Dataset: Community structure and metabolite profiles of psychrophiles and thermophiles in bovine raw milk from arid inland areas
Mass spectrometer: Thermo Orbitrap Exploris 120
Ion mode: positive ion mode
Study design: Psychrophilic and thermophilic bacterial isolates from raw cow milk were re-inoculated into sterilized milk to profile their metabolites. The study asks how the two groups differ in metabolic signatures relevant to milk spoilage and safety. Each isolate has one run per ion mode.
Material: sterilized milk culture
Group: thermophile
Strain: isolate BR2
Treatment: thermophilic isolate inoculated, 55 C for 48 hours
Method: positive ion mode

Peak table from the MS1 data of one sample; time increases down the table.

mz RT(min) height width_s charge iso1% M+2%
258.280 5.42 7.2e5 2 1 16 -
110.020 5.44 2.0e6 3 - - -
324.237 5.45 5.0e6 2 1 21 5
124.087 5.49 1.4e6 5 - - -
223.064 5.49 5.7e5 3 - - -
302.306 5.52 2.0e6 2 1 19 2
318.301 5.52 7.8e5 3 1 18 -
194.118 5.52 6.8e5 3 - - -
158.154 5.53 3.0e6 3 1 11 -
110.020 5.53 2.2e6 4 - - -
258.280 5.54 9.2e5 3 1 18 -
110.020 5.56 2.2e6 1 - - -
111.020 5.58 2.7e6 2 - - -
112.018 5.58 1.1e6 6 - - -
438.138 5.59 6.8e5 3 1 23 -
124.087 5.63 1.9e6 8 - - -
110.020 5.64 2.0e6 15 - - -
316.322 5.65 1.2e8 3 1 21 2
111.020 5.65 2.8e6 4 - - -
111.519 5.65 2.2e6 30 - - -
362.299 5.65 1.7e6 3 2 46 -
360.348 5.65 6.2e5 2 1 21 -
124.087 5.65 2.0e6 3 - - -
272.296 5.66 1.0e7 2 1 17 1
226.123 5.67 9.6e5 2 1 17 -
415.213 5.67 8.8e5 2 1 30 -
172.170 5.68 2.5e6 2 1 10 -
437.195 5.68 2.1e6 2 1 27 4
157.989 5.68 5.5e5 46 - - -
100.011 5.68 1.3e6 33 - - -
338.304 5.70 8.9e5 3 1 22 -
316.303 5.70 6.1e5 2 - - -
111.021 5.71 2.7e6 27 - - -
360.348 5.71 1.6e6 3 1 23 -
362.299 5.72 4.5e6 3 2 44 -
723.590 5.72 1.0e6 3 1 45 13
314.306 5.72 8.6e5 3 - - -
272.296 5.73 9.8e6 3 1 19 2
332.317 5.73 1.8e6 2 1 21 2
304.301 5.74 6.7e5 2 1 23 -
297.168 5.75 5.7e5 2 1 16 -
340.285 5.75 5.6e5 2 2 38 -
327.009 5.75 6.4e5 3 1 12 95
124.087 5.77 2.2e6 7 - - -
345.605 5.77 6.0e5 9 3 64 -
314.306 5.78 2.0e6 2 1 21 -
398.243 5.80 1.4e7 3 1 23 3
393.287 5.80 1.4e7 3 1 23 3
376.261 5.80 1.3e7 2 1 23 3
421.319 5.80 7.9e6 3 1 25 4
768.540 5.80 7.1e5 2 1 43 12
773.495 5.80 6.6e5 2 1 52 13
374.364 5.80 5.7e5 3 1 23 -
179.107 5.83 1.8e6 2 1 13 -
437.195 5.86 2.4e7 3 1 27 5
415.213 5.86 2.4e7 3 1 26 5
460.271 5.86 1.2e7 3 1 28 5
432.239 5.86 8.5e6 3 1 29 5
851.400 5.86 3.5e6 2 1 50 17
453.169 5.86 1.4e6 3 1 28 8
846.445 5.86 8.1e5 2 1 61 15
119.086 5.86 5.7e5 3 - - -
330.338 5.88 1.1e7 2 1 22 3
374.364 5.89 6.3e5 2 1 24 -
256.228 5.90 8.4e5 4 1 18 -
346.333 5.90 6.9e5 3 1 22 -
286.311 5.91 1.9e6 3 1 19 -
111.519 5.91 1.7e6 12 - - -
323.148 5.91 1.6e6 4 1 17 -
124.087 5.92 2.5e6 10 - - -
376.315 5.96 1.0e6 3 2 54 -
242.285 5.96 5.3e5 3 1 18 -
437.195 5.98 6.6e6 3 1 27 4
415.213 5.98 5.1e6 3 1 27 4
851.400 5.98 8.0e5 2 1 45 19
238.217 5.98 6.0e5 3 1 16 -
183.081 5.99 6.5e5 3 1 14 -
344.317 6.00 7.4e5 3 1 23 -
256.301 6.03 1.3e6 3 1 19 -
538.028 6.03 6.0e5 3 1 25 -
376.315 6.05 3.1e6 3 2 47 -
751.621 6.05 8.3e5 3 1 49 14
111.519 6.08 1.1e6 6 - - -
177.128 6.10 1.6e6 3 1 14 -
270.316 6.10 6.5e5 4 1 19 -
167.071 6.11 4.0e6 2 1 11 -
193.123 6.11 6.0e5 4 - - -
195.102 6.11 1.2e7 2 1 12 1
277.217 6.15 1.9e6 4 1 23 -
402.395 6.15 8.2e5 3 1 25 -
124.087 6.16 3.5e6 14 - - -
223.064 6.18 5.6e5 2 - - -
124.087 6.19 3.7e6 2 - - -
358.369 6.23 1.8e7 3 1 23 3
440.411 6.23 1.8e7 2 1 28 5
484.437 6.23 1.2e6 2 1 33 -
813.687 6.23 9.9e5 69 1 55 -
402.395 6.23 6.4e5 3 1 28 -
197.097 6.25 6.0e5 2 - - -
223.989 6.26 1.0e6 83 - - -
